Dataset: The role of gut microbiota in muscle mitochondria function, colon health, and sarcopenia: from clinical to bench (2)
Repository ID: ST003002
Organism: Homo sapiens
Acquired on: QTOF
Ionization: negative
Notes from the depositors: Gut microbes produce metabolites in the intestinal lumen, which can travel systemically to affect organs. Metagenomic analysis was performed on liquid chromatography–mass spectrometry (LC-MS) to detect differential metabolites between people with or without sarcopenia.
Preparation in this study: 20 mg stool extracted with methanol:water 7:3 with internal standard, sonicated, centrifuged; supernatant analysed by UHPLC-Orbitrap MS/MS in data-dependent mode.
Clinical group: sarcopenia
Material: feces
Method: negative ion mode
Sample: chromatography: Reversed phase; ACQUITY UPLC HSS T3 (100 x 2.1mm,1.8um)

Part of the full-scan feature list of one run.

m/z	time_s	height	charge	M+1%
255.900	104	6.8e2	-	-
259.962	104	4.5e2	-	-
187.108	104	3.1e2	-	-
199.059	104	5.8e2	-	-
257.897	104	4.3e2	-	-
202.033	104	4.1e2	-	-
206.952	104	3.3e2	-	-
115.041	105	7.6e2	-	-
267.936	105	6.7e2	-	-
281.891	105	5.7e2	-	-
183.879	105	5.7e2	-	-
288.030	105	4.9e2	-	-
268.941	105	4.6e2	-	-
139.889	105	4.2e2	-	-
245.913	105	3.5e2	-	-
239.926	105	2.5e2	-	-
292.985	105	2.3e2	-	-
290.009	105	6.3e2	-	-
265.964	105	5.7e2	-	-
237.004	105	5.5e2	-	-
99.045	105	4.8e2	-	-
185.875	106	3.6e2	-	-
611.135	107	3.1e2	-	-
223.843	107	4.2e2	-	-
474.182	107	3.3e2	-	-
149.917	108	3.2e2	-	-
222.030	108	4.5e2	-	-
249.049	108	4.1e2	-	-
305.909	109	6.1e2	-	-
254.975	109	4.9e2	-	-
303.912	109	5.3e2	-	-
246.075	109	4.1e2	-	-
284.021	110	5.6e2	-	-
184.883	110	3.3e2	-	-
214.880	110	3.7e2	-	-
291.988	111	5.5e2	-	-
572.113	111	4.7e2	-	-
108.020	111	4.3e2	-	-
151.887	112	4.0e2	-	-
241.082	112	6.9e2	-	-
